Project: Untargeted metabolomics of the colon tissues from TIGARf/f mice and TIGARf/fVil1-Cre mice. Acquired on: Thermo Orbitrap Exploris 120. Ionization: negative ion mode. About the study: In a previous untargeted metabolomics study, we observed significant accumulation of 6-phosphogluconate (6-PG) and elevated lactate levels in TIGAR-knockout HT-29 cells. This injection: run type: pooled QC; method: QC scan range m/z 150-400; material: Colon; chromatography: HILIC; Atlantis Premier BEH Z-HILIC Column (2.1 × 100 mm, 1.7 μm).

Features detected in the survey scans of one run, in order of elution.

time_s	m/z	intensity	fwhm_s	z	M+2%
337	158.0347	5.7e3	3	-	-
337	313.0444	4.7e3	2	-	-
337	337.0557	4.1e3	2	-	-
337	285.9225	3.9e3	18	-	-
337	168.0426	3.4e3	3	-	-
337	321.9649	4.1e3	2	-	-
337	347.9893	3.6e3	5	-	-
337	168.0779	3.5e3	12	-	-
338	198.9755	2.7e4	24	-	-
338	229.0119	2.0e4	4	-	-
338	313.9896	4.9e3	3	-	-
338	362.9275	3.7e3	21	-	-
338	178.8153	3.2e3	8	-	-
338	169.0016	3.6e3	32	-	-
339	384.9192	5.6e3	23	-	-
339	391.0033	3.2e3	6	-	-
339	282.9482	9.0e3	12	-	-
339	217.0167	4.8e3	10	-	-
340	157.0116	6.9e3	8	-	-
340	239.0150	6.8e3	5	-	-
340	323.1458	5.7e3	8	-	-
340	228.9966	4.8e3	8	-	-
340	389.0302	4.0e3	25	-	-
341	393.0017	3.5e3	3	-	-
341	300.9863	1.9e4	2	-	-
341	286.9915	9.8e3	3	-	-
341	165.0669	9.1e3	191	-	-
341	347.0009	9.1e3	3	-	-
341	265.0096	7.2e3	3	-	-
341	302.9835	6.3e3	3	-	-
341	322.9681	6.0e3	3	-	-
341	382.5499	6.0e3	5	-	-
341	259.9554	5.6e3	2	-	-
341	311.0001	5.1e3	3	-	-
341	348.9980	3.9e3	3	-	-
341	321.0181	3.4e3	3	-	-
341	220.9827	3.3e3	4	-	-
341	158.0471	3.2e3	24	-	-
342	347.0124	4.7e3	2	-	-
342	154.9962	4.0e3	22	-	-
342	229.1445	3.2e3	4	-	-
343	358.9435	1.7e4	7	-	-
343	360.9343	6.2e3	9	-	-
343	274.8882	6.1e3	5	-	-
343	313.9896	3.7e3	2	-	-
343	295.9529	3.5e3	3	-	-
344	302.9029	2.7e4	5	-	-
344	380.9343	2.7e4	6	-	-
344	260.9100	1.9e4	6	-	-
344	176.9102	1.8e4	7	-	-
344	322.0446	1.8e4	2	-	-
344	318.8511	1.7e4	5	-	-
344	324.8848	1.5e4	5	-	-
344	278.8581	1.3e4	3	-	-
344	160.9621	1.3e4	11	-	-
344	252.9107	1.2e4	7	-	-
344	288.9068	1.2e4	6	-	-
344	194.9374	9.4e3	5	-	-
344	323.8881	9.4e3	4	-	-
344	283.8954	8.3e3	7	-	-
344	361.8436	8.3e3	4	-	-
344	300.8661	7.9e3	3	-	-
344	322.8482	7.2e3	5	-	-
344	320.8480	5.5e3	4	-	-
344	327.8594	5.5e3	3	-	-
344	356.8329	5.3e3	2	-	-
344	382.9330	5.2e3	4	-	-
344	266.9837	4.9e3	5	-	-
344	300.9302	4.6e3	4	-	-
344	386.8829	4.5e3	5	-	-
344	296.8856	3.9e3	3	-	-
344	350.9441	3.9e3	10	-	-
344	356.8899	3.7e3	6	-	-
344	256.8766	3.7e3	7	-	-
344	287.9943	3.6e3	9	-	-
345	362.8402	2.6e4	3	-	-
345	276.8663	2.1e4	4	-	-
345	336.8888	1.9e4	3	1	-
345	176.9360	1.8e4	6	-	-
345	280.9209	1.8e4	3	-	-
345	301.9062	1.5e4	5	-	-
345	383.9088	1.4e4	6	-	-
345	380.8513	1.4e4	3	-	-
345	203.9291	1.3e4	9	-	-
345	370.9093	1.2e4	7	-	-
345	320.9135	1.0e4	3	-	-
345	220.8997	9.5e3	3	-	-
345	334.9141	8.8e3	6	-	-
345	279.9154	8.4e3	7	-	-
345	234.9136	7.9e3	5	-	-
345	321.8517	7.7e3	3	-	-
345	196.8948	6.4e3	3	-	-
345	314.9056	5.4e3	3	-	-
345	279.5664	5.1e3	3	-	-
345	320.9011	4.5e3	2	-	-
345	378.8147	4.1e3	2	-	-
345	156.9253	3.8e3	3	-	-
345	152.9863	3.6e3	12	-	-
345	315.9063	3.1e3	8	-	-
345	340.9154	2.0e4	6	-	-
